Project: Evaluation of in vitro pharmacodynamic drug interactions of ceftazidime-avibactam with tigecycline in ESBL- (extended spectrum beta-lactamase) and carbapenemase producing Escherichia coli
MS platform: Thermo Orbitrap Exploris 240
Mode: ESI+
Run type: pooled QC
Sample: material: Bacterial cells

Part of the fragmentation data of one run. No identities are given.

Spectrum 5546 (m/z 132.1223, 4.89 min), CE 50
43.054 3
44.049 12
86.096 100

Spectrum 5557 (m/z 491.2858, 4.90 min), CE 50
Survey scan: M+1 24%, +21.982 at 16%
56.703 12
70.065 25
222.626 14
228.417 100
391.321 12

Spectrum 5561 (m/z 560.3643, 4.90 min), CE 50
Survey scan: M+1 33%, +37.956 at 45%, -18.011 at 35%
67.409 13
67.750 14
70.065 46
135.742 13
136.487 13
228.428 100
229.154 17
539.483 17

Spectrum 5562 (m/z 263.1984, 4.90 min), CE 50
70.065 100
228.430 3

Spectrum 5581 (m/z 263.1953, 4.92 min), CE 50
70.065 100

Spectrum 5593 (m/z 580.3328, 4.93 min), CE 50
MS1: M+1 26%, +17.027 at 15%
63.971 13
70.065 100
74.707 16
85.529 13
99.509 15
128.913 12
151.582 17
228.401 28
228.428 31

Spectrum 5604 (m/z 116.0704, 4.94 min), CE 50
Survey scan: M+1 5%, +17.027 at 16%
70.065 100
116.071 20

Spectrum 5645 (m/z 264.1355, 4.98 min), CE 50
70.065 100
71.068 36

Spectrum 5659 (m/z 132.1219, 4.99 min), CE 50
43.054 4
44.049 13
86.096 100

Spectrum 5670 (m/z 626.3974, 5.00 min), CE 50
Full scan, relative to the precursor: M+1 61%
70.065 87
127.087 66
148.905 45
256.175 100
332.371 52
448.774 52

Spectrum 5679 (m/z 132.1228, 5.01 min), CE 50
43.054 4
44.049 12
86.096 100

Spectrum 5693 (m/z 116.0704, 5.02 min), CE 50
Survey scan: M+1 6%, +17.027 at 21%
70.065 100
116.070 20

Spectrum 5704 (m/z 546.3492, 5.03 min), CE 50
70.065 100
86.097 44
116.071 61
120.081 45
290.987 41
292.290 50

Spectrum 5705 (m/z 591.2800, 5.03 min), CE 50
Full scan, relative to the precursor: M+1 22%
70.065 25
210.619 12
228.418 100
576.854 12

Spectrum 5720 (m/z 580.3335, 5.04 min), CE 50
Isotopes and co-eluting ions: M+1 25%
70.065 100
96.908 8
263.139 15
310.249 8

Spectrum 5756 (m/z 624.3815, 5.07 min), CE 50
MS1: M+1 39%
93.493 10
96.699 9
195.113 21
220.466 10
228.398 48
228.431 100
254.161 15
392.141 11

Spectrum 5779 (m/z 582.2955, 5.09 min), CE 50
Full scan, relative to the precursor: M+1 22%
70.065 100
70.348 12
110.810 12
144.241 13
196.926 12
198.702 13
228.359 16
228.411 88
228.458 26
498.580 12

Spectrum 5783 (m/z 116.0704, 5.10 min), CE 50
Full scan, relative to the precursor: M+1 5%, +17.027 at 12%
70.065 100
116.070 21

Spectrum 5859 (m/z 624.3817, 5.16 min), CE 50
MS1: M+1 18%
70.065 23
155.525 10
228.408 100
228.439 18
254.159 12

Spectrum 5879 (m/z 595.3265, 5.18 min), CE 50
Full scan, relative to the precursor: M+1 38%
84.081 57
106.868 39
120.081 53
226.113 40
259.145 100
276.172 95
342.146 61

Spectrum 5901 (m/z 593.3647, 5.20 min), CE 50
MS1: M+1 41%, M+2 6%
84.081 48
120.081 60
175.087 42
259.144 77
276.171 100
312.368 34

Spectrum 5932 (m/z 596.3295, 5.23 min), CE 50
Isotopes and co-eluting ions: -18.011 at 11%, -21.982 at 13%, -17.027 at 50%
70.065 100
86.096 36
111.849 30
118.865 35
127.087 52
132.149 29
175.180 29
177.000 29

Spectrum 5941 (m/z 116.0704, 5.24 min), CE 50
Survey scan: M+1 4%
70.065 100
116.070 20

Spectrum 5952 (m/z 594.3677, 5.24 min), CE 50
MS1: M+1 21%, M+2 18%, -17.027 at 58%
91.054 86
95.893 48
103.894 51
120.081 100
127.994 44
259.146 57
260.148 86
276.170 87

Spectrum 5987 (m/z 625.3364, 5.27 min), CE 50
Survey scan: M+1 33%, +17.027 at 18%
70.065 43
72.081 47
79.997 45
84.081 39
91.054 61
94.105 40
210.983 36
259.144 100
395.441 39

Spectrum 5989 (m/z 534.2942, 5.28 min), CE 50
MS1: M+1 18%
72.080 16
159.112 19
228.415 100
228.459 32

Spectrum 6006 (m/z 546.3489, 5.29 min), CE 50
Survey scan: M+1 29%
70.065 100
86.097 75
116.070 84
159.000 38
202.024 33
229.153 35

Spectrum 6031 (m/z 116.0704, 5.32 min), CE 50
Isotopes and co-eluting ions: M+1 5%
70.065 100
116.070 21

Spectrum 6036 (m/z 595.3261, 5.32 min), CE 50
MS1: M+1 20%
78.680 26
83.432 29
84.081 36
149.390 26
228.403 86
228.434 100
464.465 28
488.227 28

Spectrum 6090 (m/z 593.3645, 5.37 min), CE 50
75.726 10
77.516 9
100.827 9
118.729 11
167.350 10
188.591 11
228.396 33
228.428 100
263.891 10
276.172 14
306.702 11
